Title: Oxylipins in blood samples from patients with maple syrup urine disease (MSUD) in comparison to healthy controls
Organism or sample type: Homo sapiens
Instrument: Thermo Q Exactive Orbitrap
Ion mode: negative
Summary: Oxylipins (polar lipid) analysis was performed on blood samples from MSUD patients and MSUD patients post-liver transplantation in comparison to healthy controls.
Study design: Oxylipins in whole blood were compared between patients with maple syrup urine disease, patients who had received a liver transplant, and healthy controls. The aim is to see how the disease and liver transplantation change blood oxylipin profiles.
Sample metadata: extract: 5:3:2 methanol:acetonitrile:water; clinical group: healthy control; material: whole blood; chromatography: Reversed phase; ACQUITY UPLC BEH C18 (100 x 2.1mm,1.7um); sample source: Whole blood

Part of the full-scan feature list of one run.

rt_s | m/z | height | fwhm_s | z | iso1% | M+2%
112 | 116.927 | 8.6e6 | 24 | - | - | -
112 | 117.927 | 1.1e6 | 155 | - | - | -
114 | 476.171 | 7.6e5 | 8 | 1 | 20 | -
114 | 238.072 | 7.3e5 | 6 | 1 | 12 | -
116 | 174.955 | 3.6e6 | 58 | - | - | -
116 | 381.107 | 8.3e5 | 6 | 1 | 21 | -
116 | 359.125 | 1.1e7 | 6 | 1 | 20 | 3
117 | 202.090 | 2.3e6 | 3 | 1 | 17 | 5
117 | 434.197 | 5.1e6 | 10 | 1 | 19 | 3
118 | 254.067 | 1.0e6 | 7 | 1 | 13 | -
119 | 171.102 | 1.2e6 | 5 | 1 | 10 | -
120 | 130.086 | 6.1e5 | 22 | - | - | -
122 | 116.927 | 8.4e6 | 10 | - | - | -
122 | 144.044 | 4.7e6 | 4 | 1 | 9 | -
123 | 227.129 | 6.0e5 | 4 | 1 | 14 | -
123 | 238.072 | 3.1e6 | 4 | 1 | 12 | -
124 | 492.202 | 2.3e6 | 4 | 1 | 24 | 3
124 | 460.176 | 4.1e7 | 4 | 1 | 22 | 3
124 | 432.181 | 3.3e6 | 5 | 1 | 21 | -
124 | 482.158 | 3.3e6 | 6 | 1 | 21 | 3
124 | 306.077 | 1.1e6 | 11 | - | - | -
124 | 558.142 | 7.1e5 | 5 | 1 | 24 | -
125 | 488.207 | 9.2e5 | 8 | 1 | 24 | -
126 | 187.097 | 9.0e6 | 5 | 1 | 9 | 1
126 | 476.207 | 2.3e6 | 7 | 1 | 25 | -
126 | 143.070 | 1.5e6 | 8 | - | - | -
126 | 516.202 | 1.9e6 | 8 | 1 | 26 | -
126 | 548.229 | 8.7e5 | 4 | 1 | 26 | -
127 | 189.112 | 1.1e6 | 5 | 1 | 10 | -
128 | 474.192 | 9.7e5 | 8 | 1 | 28 | -
129 | 224.062 | 1.1e6 | 9 | - | - | -
130 | 183.102 | 9.1e5 | 4 | - | - | -
130 | 116.927 | 7.6e6 | 15 | - | - | -
130 | 245.049 | 2.3e6 | 5 | 1 | 10 | 4
130 | 582.269 | 7.5e5 | 18 | - | - | -
131 | 238.077 | 6.9e5 | 6 | 2 | 24 | -
131 | 313.120 | 6.6e6 | 3 | 1 | 20 | 2
132 | 134.046 | 1.0e6 | 122 | - | - | -
132 | 331.130 | 6.4e5 | 3 | 1 | 24 | -
132 | 383.154 | 8.6e5 | 3 | 1 | 22 | -
134 | 389.136 | 1.1e6 | 3 | 1 | 20 | -
134 | 255.114 | 1.7e6 | 6 | 1 | 17 | -
136 | 134.060 | 5.3e6 | 10 | 1 | 9 | -
136 | 189.112 | 3.9e6 | 5 | 1 | 10 | -
136 | 313.120 | 9.6e6 | 2 | 1 | 18 | 2
136 | 532.234 | 2.7e6 | 3 | 1 | 27 | 3
136 | 580.253 | 6.3e5 | 14 | 1 | 28 | -
136 | 566.274 | 6.3e5 | 14 | 1 | 32 | -
137 | 530.218 | 9.2e5 | 5 | 1 | 28 | -
137 | 409.224 | 6.0e5 | 22 | - | - | -
137 | 171.102 | 1.5e6 | 5 | - | - | -
138 | 213.022 | 3.0e6 | 4 | 1 | 9 | 4
138 | 185.118 | 6.7e5 | 4 | 1 | 11 | -
139 | 145.086 | 1.8e7 | 5 | 1 | 8 | 1
139 | 213.074 | 8.1e5 | 5 | 1 | 10 | -
140 | 448.213 | 2.1e6 | 5 | 1 | 22 | 4
140 | 178.050 | 2.6e6 | 10 | - | - | -
140 | 446.197 | 6.6e5 | 5 | 1 | 25 | -
142 | 162.055 | 3.1e6 | 3 | 1 | 10 | -
142 | 614.332 | 8.9e5 | 5 | 1 | 31 | 7
142 | 526.279 | 6.0e5 | 5 | 1 | 29 | -
142 | 407.208 | 6.0e5 | 18 | 1 | 26 | -
145 | 632.286 | 7.3e5 | 9 | 1 | 34 | -
146 | 369.174 | 1.5e6 | 3 | 1 | 24 | 5
146 | 213.113 | 6.9e5 | 4 | 1 | 11 | -
146 | 313.120 | 4.3e6 | 3 | 1 | 17 | 2
146 | 335.102 | 6.0e5 | 3 | 1 | 20 | -
147 | 564.258 | 1.7e6 | 14 | 1 | 29 | -
147 | 413.201 | 1.5e6 | 3 | 1 | 23 | 7
147 | 201.113 | 1.2e6 | 7 | - | - | -
147 | 227.129 | 7.8e5 | 5 | - | - | -
148 | 271.109 | 1.0e6 | 2 | 1 | 15 | -
149 | 502.223 | 2.5e6 | 4 | 1 | 25 | 3
149 | 259.112 | 2.9e6 | 3 | 1 | 12 | 5
149 | 159.102 | 1.4e6 | 3 | 1 | 8 | -
149 | 225.124 | 7.9e5 | 3 | 1 | 11 | -
150 | 116.927 | 6.3e6 | 40 | - | - | -
150 | 174.955 | 4.6e6 | 51 | - | - | -
151 | 385.224 | 1.1e6 | 26 | 1 | 22 | -
151 | 340.153 | 9.7e5 | 3 | 1 | 13 | -
151 | 461.240 | 6.9e5 | 21 | 1 | 26 | -
154 | 656.287 | 2.4e6 | 4 | 1 | 37 | -
155 | 157.086 | 8.8e5 | 6 | 1 | 9 | -
155 | 463.256 | 6.7e5 | 8 | 1 | 25 | -
155 | 313.120 | 5.4e6 | 2 | 1 | 19 | 2
155 | 199.133 | 7.9e5 | 3 | 1 | 12 | -
156 | 171.102 | 2.9e6 | 4 | 1 | 10 | -
158 | 658.302 | 1.2e6 | 5 | 1 | 34 | -
159 | 164.071 | 5.9e6 | 3 | 1 | 10 | -
159 | 115.075 | 1.3e6 | 3 | 1 | 7 | -
159 | 208.061 | 6.3e6 | 3 | 1 | 11 | -
160 | 367.158 | 4.1e7 | 3 | 1 | 21 | 4
160 | 462.228 | 1.1e6 | 5 | 1 | 26 | -
160 | 435.146 | 6.4e5 | 3 | 1 | 24 | -
160 | 158.975 | 2.2e6 | 23 | - | - | -
161 | 500.207 | 4.9e6 | 4 | 1 | 27 | 3
161 | 192.066 | 9.6e5 | 2 | 1 | 9 | -
161 | 313.120 | 5.4e6 | 4 | 1 | 19 | 2
162 | 215.128 | 7.6e5 | 5 | 1 | 13 | -
163 | 383.208 | 7.9e5 | 34 | 1 | 22 | -
163 | 474.228 | 6.7e5 | 5 | 1 | 21 | -
164 | 273.135 | 6.6e5 | 3 | 1 | 16 | -
165 | 413.218 | 6.6e5 | 7 | 1 | 25 | -
167 | 616.291 | 3.9e6 | 3 | 1 | 31 | 4
167 | 369.174 | 3.0e6 | 3 | 1 | 22 | 4
168 | 242.176 | 5.5e6 | 3 | 1 | 14 | 1
168 | 159.102 | 1.0e6 | 4 | 1 | 9 | -
168 | 474.228 | 7.2e5 | 3 | 1 | 28 | -
168 | 157.086 | 1.5e6 | 5 | 1 | 10 | -
169 | 369.228 | 1.4e6 | 24 | 1 | 23 | -
170 | 514.284 | 6.1e5 | 3 | 1 | 33 | -
171 | 397.206 | 4.3e6 | 3 | 1 | 23 | 5
171 | 213.113 | 4.3e6 | 4 | 1 | 12 | -
171 | 141.091 | 9.9e5 | 3 | 1 | 8 | -
172 | 112.984 | 2.1e6 | 117 | - | - | -
173 | 445.245 | 2.4e6 | 11 | 1 | 27 | 5
173 | 171.102 | 1.7e6 | 9 | 1 | 10 | -
174 | 127.112 | 9.9e5 | 4 | 1 | 9 | -
175 | 548.263 | 1.2e6 | 9 | 1 | 30 | -
175 | 670.302 | 1.2e6 | 4 | 1 | 36 | 8
176 | 369.174 | 6.8e6 | 3 | 1 | 21 | 4
176 | 221.082 | 1.0e6 | 9 | - | - | -
176 | 618.307 | 7.6e5 | 6 | 1 | 31 | -
176 | 393.229 | 6.9e5 | 5 | 1 | 24 | -
176 | 367.213 | 1.9e6 | 32 | 1 | 23 | -
177 | 267.114 | 2.0e6 | 3 | 1 | 16 | -
178 | 112.984 | 2.2e6 | 19 | - | - | -
178 | 173.117 | 1.6e6 | 3 | 1 | 9 | -
180 | 327.218 | 2.8e6 | 7 | 1 | 20 | -
181 | 185.118 | 7.5e5 | 3 | 1 | 12 | -
181 | 659.172 | 6.7e5 | 3 | 1 | 40 | 7
182 | 329.234 | 4.9e6 | 5 | 1 | 20 | 2
182 | 267.114 | 3.1e6 | 3 | 1 | 18 | -
183 | 174.955 | 5.1e6 | 14 | - | - | -
183 | 349.202 | 7.7e5 | 7 | 1 | 24 | -
183 | 229.144 | 1.3e6 | 3 | 1 | 14 | -
184 | 596.321 | 1.3e6 | 5 | 1 | 30 | 6
185 | 241.144 | 8.6e5 | 3 | 1 | 14 | -
185 | 239.092 | 1.1e6 | 3 | 1 | 14 | -
186 | 158.975 | 2.1e6 | 2 | - | - | -
186 | 367.159 | 8.1e5 | 4 | 1 | 21 | 5
186 | 511.291 | 7.0e5 | 3 | 1 | 28 | -
187 | 508.268 | 7.2e5 | 5 | 1 | 23 | -
188 | 464.302 | 2.1e6 | 2 | 1 | 36 | 7
190 | 174.955 | 5.1e6 | 4 | - | - | -
190 | 185.118 | 7.1e5 | 3 | 1 | 10 | -
191 | 395.190 | 9.2e5 | 4 | 1 | 23 | -
193 | 158.975 | 2.1e6 | 1 | - | - | -
193 | 189.007 | 1.1e6 | 85 | - | - | -
193 | 158.975 | 2.1e6 | 6 | - | - | -
195 | 630.307 | 1.7e6 | 4 | 1 | 33 | 7
198 | 548.263 | 1.5e6 | 7 | 1 | 25 | -
198 | 174.955 | 5.1e6 | 23 | - | - | -
198 | 173.117 | 9.9e5 | 3 | 1 | 10 | -
199 | 369.174 | 6.8e5 | 4 | 1 | 21 | -
200 | 498.290 | 8.5e5 | 3 | 1 | 30 | -
202 | 239.060 | 8.8e6 | 3 | 1 | 1 | 10
202 | 223.028 | 5.5e6 | 3 | 1 | 3 | 10
202 | 185.118 | 2.1e6 | 3 | 1 | 11 | -
202 | 395.244 | 9.9e5 | 9 | 1 | 25 | -
202 | 224.028 | 7.2e5 | 3 | 1 | 9 | 6
203 | 158.975 | 2.2e6 | 9 | - | - | -
203 | 311.223 | 1.5e6 | 3 | 1 | 20 | -
203 | 240.058 | 1.1e6 | 3 | 1 | 10 | 7
205 | 255.631 | 8.0e5 | 4 | 1 | 5 | -
205 | 512.269 | 7.2e5 | 4 | 1 | 28 | -
206 | 116.927 | 4.8e6 | 8 | - | - | -
206 | 112.984 | 2.1e6 | 16 | 1 | 3 | -
206 | 243.160 | 6.3e5 | 3 | 1 | 14 | -
207 | 162.892 | 7.9e5 | 212 | - | - | -
207 | 267.114 | 1.3e6 | 3 | - | - | -
208 | 311.223 | 1.4e6 | 5 | 1 | 20 | -
208 | 187.133 | 6.5e5 | 3 | 1 | 9 | -
209 | 158.975 | 2.2e6 | 21 | - | - | -
210 | 351.218 | 4.5e6 | 3 | 1 | 22 | 3
212 | 309.207 | 1.7e6 | 3 | 1 | 19 | 3
212 | 602.312 | 6.4e5 | 5 | 1 | 30 | -
214 | 112.984 | 1.9e6 | 35 | - | - | -
217 | 353.234 | 1.2e6 | 13 | 1 | 22 | 2
218 | 116.927 | 4.6e6 | 39 | - | - | -
218 | 447.135 | 2.6e6 | 3 | 1 | 21 | 4
218 | 309.207 | 1.2e6 | 3 | 1 | 18 | -
220 | 604.328 | 6.5e5 | 3 | 1 | 33 | 7
221 | 407.280 | 3.8e6 | 3 | 1 | 28 | 3
221 | 453.286 | 2.3e6 | 3 | 1 | 28 | 5
221 | 475.268 | 7.8e5 | 3 | 1 | 27 | -
221 | 449.150 | 7.4e5 | 3 | 1 | 20 | -
221 | 448.307 | 6.5e6 | 3 | 1 | 30 | 5
223 | 351.218 | 5.3e6 | 3 | 1 | 22 | 3
223 | 578.310 | 1.2e6 | 2 | 1 | 28 | -
223 | 143.107 | 9.6e5 | 3 | 1 | 8 | -
224 | 580.326 | 3.2e6 | 3 | 1 | 31 | 7
224 | 459.203 | 2.5e6 | 3 | 1 | 26 | 5
224 | 293.176 | 1.9e6 | 3 | 1 | 20 | -
224 | 211.133 | 1.3e6 | 3 | 1 | 14 | -
224 | 411.239 | 6.3e5 | 6 | 1 | 25 | -
225 | 335.223 | 1.6e6 | 3 | 1 | 24 | 3
225 | 368.977 | 9.2e5 | 3 | 1 | 7 | -
225 | 412.967 | 8.5e5 | 3 | 1 | 8 | -
225 | 604.327 | 7.3e5 | 4 | 1 | 30 | 7
